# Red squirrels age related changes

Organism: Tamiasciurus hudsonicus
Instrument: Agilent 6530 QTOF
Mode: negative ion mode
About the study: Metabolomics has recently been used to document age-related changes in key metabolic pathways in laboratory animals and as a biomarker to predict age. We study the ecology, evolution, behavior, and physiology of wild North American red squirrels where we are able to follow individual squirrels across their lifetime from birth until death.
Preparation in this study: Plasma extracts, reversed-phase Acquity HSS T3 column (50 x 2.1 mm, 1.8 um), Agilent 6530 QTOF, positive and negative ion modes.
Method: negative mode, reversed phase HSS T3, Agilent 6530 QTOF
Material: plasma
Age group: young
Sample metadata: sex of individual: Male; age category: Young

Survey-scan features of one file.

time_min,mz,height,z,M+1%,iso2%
22.45,946.671,1.4e3,-,-,-
22.46,702.321,6.4e3,1,36,-
22.46,832.517,2.3e3,-,-,-
22.46,714.277,1.7e3,1,37,44
22.46,547.356,1.5e3,-,-,-
22.46,136.991,1.3e3,-,-,-
22.46,653.434,1.3e3,-,-,-
22.46,987.640,1.2e3,1,71,-
22.46,483.303,1.2e3,-,-,-
22.46,822.556,1.2e3,-,-,-
22.46,651.421,1.2e3,-,-,-
22.47,592.361,7.2e3,-,-,-
22.47,624.306,6.3e3,1,33,39
22.47,770.315,2.0e3,1,39,-
22.47,692.295,2.0e3,1,49,49
22.47,163.897,1.6e3,-,-,-
22.47,279.163,1.4e3,-,-,-
22.47,584.342,1.4e3,-,-,-
22.47,764.293,1.3e3,-,-,-
22.47,536.253,1.2e3,-,-,-
22.48,297.243,5.1e3,1,20,-
22.48,339.215,4.3e3,1,28,-
22.48,467.327,2.0e3,-,-,-
22.48,365.236,1.2e3,-,-,-
22.48,793.573,1.2e3,-,-,-
22.49,863.561,4.2e3,1,40,-
22.49,717.566,4.1e3,1,56,-
22.49,530.305,2.3e3,-,-,-
22.49,319.160,2.2e3,-,-,-
22.49,313.168,1.9e3,-,-,-
22.49,128.950,1.7e3,-,-,-
22.49,431.173,1.6e3,-,-,-
22.49,354.151,1.6e3,-,-,-
22.49,801.447,1.6e3,1,55,47
22.49,833.522,1.5e3,-,-,-
22.49,457.287,1.4e3,-,-,-
22.49,748.549,5.3e3,-,-,-
22.49,356.130,5.3e3,-,-,-
22.49,346.101,3.9e3,-,-,-
22.49,363.173,3.3e3,-,-,-
22.49,285.162,3.2e3,-,-,-
22.49,539.344,2.8e3,-,-,-
22.49,816.536,2.1e3,1,65,-
22.49,365.109,1.9e3,-,-,-
22.49,514.309,1.7e3,1,48,-
22.49,367.102,1.6e3,-,-,-
22.49,136.892,1.5e3,-,-,-
22.49,347.111,1.5e3,-,-,-
22.49,342.152,1.4e3,-,-,-
22.49,303.232,1.3e3,-,-,-
22.49,764.553,1.2e3,-,-,-
22.50,327.127,7.4e3,1,34,-
22.50,582.359,5.2e3,-,-,-
22.50,573.492,4.8e3,-,-,-
22.50,538.334,4.7e3,-,-,-
22.50,559.476,4.5e3,1,51,-
22.50,375.135,4.4e3,1,23,40
22.50,477.392,4.1e3,-,-,-
22.50,606.334,2.9e3,-,-,-
22.50,353.194,1.8e3,-,-,-
22.50,739.534,1.6e3,-,-,-
22.50,596.338,1.6e3,-,-,-
22.51,581.479,6.4e3,1,41,-
22.51,736.551,5.2e3,1,43,-
22.51,528.311,3.6e3,1,34,-
22.51,439.340,2.5e3,1,35,-
22.51,887.558,2.4e3,-,-,-
22.51,414.138,2.3e3,1,45,-
22.51,423.280,2.2e3,-,-,-
22.51,804.535,2.0e3,-,-,-
22.51,684.338,1.8e3,-,-,-
22.51,520.274,1.4e3,-,-,-
22.51,491.351,1.3e3,-,-,-
22.52,640.294,4.6e3,-,-,-
22.52,494.326,4.4e3,1,33,-
22.52,547.318,4.2e3,1,22,-
22.52,626.281,3.7e3,1,49,-
22.52,400.157,3.7e3,-,-,-
22.52,814.527,2.5e3,1,51,-
22.52,134.864,1.9e3,-,-,-
22.52,355.285,1.4e3,-,-,-
22.52,830.528,1.2e3,-,-,-
22.52,831.517,1.2e3,-,-,-
22.53,415.286,5.3e3,1,33,-
22.53,690.323,5.2e3,-,-,-
22.53,612.307,5.0e3,-,-,-
22.53,820.521,2.2e3,1,57,-
22.53,363.250,2.1e3,1,40,-
22.53,975.643,2.0e3,1,84,-
22.53,680.304,2.0e3,-,-,-
22.53,758.310,1.6e3,-,-,-
22.54,843.458,2.7e3,-,-,-
22.54,174.955,2.7e3,-,-,-
22.54,853.487,2.4e3,-,-,-
22.54,328.282,1.7e3,-,-,-
22.54,146.924,1.7e3,-,-,-
22.54,370.239,1.5e3,-,-,-
22.54,862.554,5.2e3,-,-,-
22.54,283.192,2.8e3,-,-,-
22.54,132.941,1.6e3,-,-,-
